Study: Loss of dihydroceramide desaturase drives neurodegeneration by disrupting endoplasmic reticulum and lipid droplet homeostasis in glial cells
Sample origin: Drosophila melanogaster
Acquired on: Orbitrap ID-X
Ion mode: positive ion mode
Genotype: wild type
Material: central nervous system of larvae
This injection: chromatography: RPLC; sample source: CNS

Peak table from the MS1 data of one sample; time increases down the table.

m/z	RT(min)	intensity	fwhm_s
579.243	10.06	2.8e4	12
574.230	10.07	8.4e4	10
788.661	10.07	5.1e4	7
550.869	10.07	3.8e4	7
588.828	10.07	1.6e5	439
783.663	10.07	1.3e5	9
768.651	10.07	1.2e5	8
953.516	10.07	6.3e4	10
511.255	10.07	5.4e4	11
681.996	10.07	4.9e4	7
786.661	10.07	4.8e4	7
610.173	10.07	4.7e4	7
762.569	10.07	3.3e4	6
782.666	10.07	3.3e4	9
579.231	10.07	3.2e4	12
437.193	10.07	3.0e4	8
407.294	10.07	3.0e4	7
1298.698	10.07	2.8e4	9
403.233	10.07	2.7e4	18
528.246	10.07	2.7e4	12
578.873	10.07	2.6e4	9
219.018	10.07	2.5e4	8
802.676	10.08	2.7e4	10
290.269	10.08	2.6e4	14
595.208	10.11	1.7e5	13
769.671	10.11	1.3e5	6
601.225	10.11	1.1e5	12
787.682	10.11	1.0e5	5
622.444	10.11	1.0e5	8
404.373	10.11	8.7e4	11
274.274	10.11	6.3e4	15
771.172	10.11	6.2e4	12
415.212	10.11	5.4e4	18
815.136	10.11	4.7e4	10
531.351	10.11	3.0e4	9
793.154	10.11	7.2e4	13
460.269	10.13	8.7e4	8
663.196	10.13	3.7e4	14
608.455	10.13	2.9e4	4
659.482	10.13	9.6e4	7
814.773	10.13	6.5e4	181
530.348	10.14	9.0e4	7
680.186	10.14	3.4e4	6
448.291	10.15	6.4e4	9
1087.733	10.17	3.7e4	6
552.382	10.18	3.8e4	5
1086.729	10.19	6.0e4	6
502.316	10.20	2.8e4	38
637.469	10.21	1.1e5	7
637.970	10.23	7.7e4	6
1256.902	10.23	2.4e4	6
368.425	10.29	4.8e4	29
1212.876	10.30	2.8e4	7
615.455	10.31	1.1e5	7
830.738	10.33	4.3e4	181
1042.703	10.36	6.4e4	5
1028.684	10.36	2.5e4	136
255.945	10.40	1.1e5	217
593.442	10.41	1.2e5	7
1168.850	10.42	3.7e4	7
379.014	10.48	2.6e4	3
1124.824	10.50	4.0e4	8
273.955	10.50	3.6e4	188
571.429	10.51	1.3e5	6
434.846	10.51	1.2e5	219
771.903	10.51	2.6e4	78
577.447	10.52	2.9e4	15
998.677	10.55	5.4e4	6
549.416	10.59	9.9e4	6
1081.801	10.59	3.5e4	7
1080.797	10.61	5.5e4	6
449.811	10.62	2.9e4	59
282.906	10.64	5.1e4	261
655.206	10.67	5.4e4	6
371.101	10.68	3.9e4	6
527.403	10.68	7.7e4	7
1036.771	10.73	5.8e4	7
955.654	10.74	2.9e4	6
954.651	10.76	4.7e4	6
992.745	10.81	7.3e4	7
505.390	10.81	6.2e4	6
724.592	10.91	4.8e4	9
948.719	10.92	8.0e4	7
483.377	10.92	3.5e4	6
362.298	10.92	4.5e4	8
251.223	10.92	2.6e4	14
723.588	10.93	9.7e4	9
606.468	10.93	3.2e4	15
462.967	10.96	4.7e4	11
253.239	10.97	1.3e5	17
910.625	10.97	4.5e4	6
208.181	11.00	4.4e4	23
904.693	11.03	9.2e4	8
448.915	11.03	2.5e4	13
226.211	11.09	2.9e4	20
861.670	11.14	4.3e4	7
271.917	11.14	2.6e4	33
860.667	11.16	8.8e4	7
872.528	11.17	3.3e4	6
866.599	11.18	3.1e4	6
816.641	11.28	7.3e4	8
802.463	11.35	2.9e4	6
635.489	11.36	4.0e4	14
772.615	11.42	7.2e4	6
616.478	11.47	4.4e4	6
588.447	11.47	3.8e4	5
658.525	11.48	3.3e4	6
277.927	11.51	4.7e4	259
568.427	11.52	3.1e4	6
638.809	11.55	9.6e4	208
728.588	11.55	5.9e4	7
978.666	11.67	6.9e4	5
596.223	11.68	2.4e4	5
950.635	11.69	1.5e5	5
568.192	11.69	7.2e4	6
684.562	11.69	5.0e4	7
664.510	11.71	4.0e4	15
852.721	11.72	3.3e4	180
665.012	11.75	3.2e4	13
836.755	11.79	3.9e4	193
724.592	11.79	2.9e4	8
723.588	11.84	6.5e4	9
584.452	11.84	5.2e4	6
605.465	11.84	6.2e4	6
640.536	11.86	3.9e4	7
978.666	11.89	2.4e4	5
736.447	11.92	2.7e4	5
665.348	11.93	7.7e4	5
643.293	11.93	5.6e4	5
831.502	11.93	4.9e4	6
679.364	11.93	4.3e4	5
731.395	11.93	3.3e4	5
804.489	11.93	2.9e4	41
571.472	11.93	4.6e4	6
853.484	11.93	4.1e4	6
876.560	11.93	3.1e4	5
253.239	12.02	2.4e4	11
596.510	12.02	2.7e4	8
693.531	12.07	4.8e4	14
756.481	12.09	1.4e5	7
676.491	12.12	5.5e4	8
858.736	12.23	2.5e4	202
874.544	12.33	1.2e5	6
723.053	12.37	3.2e4	14
722.552	12.43	4.0e4	13
804.479	12.53	4.2e4	5
478.819	12.57	2.6e4	161
676.491	12.57	2.5e4	8
702.507	12.59	6.9e4	8
729.224	12.64	1.5e5	5
824.528	12.64	9.0e4	7
733.243	12.64	4.4e4	5
706.210	12.64	4.0e4	5
547.472	12.65	2.9e4	6
304.888	12.66	5.1e4	270
807.501	12.66	2.7e4	6
732.243	12.67	9.1e4	5
208.181	12.67	2.5e4	10
682.773	12.67	4.1e4	168
751.573	12.68	3.3e4	12
874.703	12.68	2.5e4	198
778.538	12.70	6.9e4	7
752.074	12.71	3.3e4	13
456.837	12.73	3.7e4	220
253.239	12.78	5.8e4	28
541.806	12.78	4.2e4	198
676.756	12.79	4.2e4	208
462.845	12.83	1.2e5	258
732.481	12.83	7.7e4	7
660.791	12.85	5.5e4	218
702.507	12.86	8.4e4	8
654.774	12.89	5.4e4	205
434.855	12.89	4.7e4	222
456.828	12.91	6.6e4	218
321.878	12.98	3.6e4	234
780.594	13.00	3.5e4	11
503.377	13.03	1.4e5	5
573.488	13.03	7.7e4	6
604.497	13.03	6.5e4	6
939.595	13.03	4.4e4	5
856.503	13.03	4.2e4	6
877.481	13.03	3.2e4	6
961.651	13.03	3.0e4	5
590.481	13.04	9.6e4	5
1004.718	13.04	2.5e4	5
548.434	13.04	7.6e4	5
833.517	13.04	7.4e4	5
878.575	13.04	6.1e4	6
955.569	13.04	5.4e4	5
855.499	13.05	7.6e4	5
1031.463	13.05	2.9e4	5
1007.769	13.05	2.6e4	7
225.207	13.06	1.0e5	37
829.427	13.06	2.7e4	6
613.470	13.07	4.3e4	7
1006.766	13.07	4.4e4	7
675.445	13.07	2.8e4	7
653.463	13.08	7.6e4	6
503.887	13.08	6.0e4	9
736.491	13.13	1.7e5	6
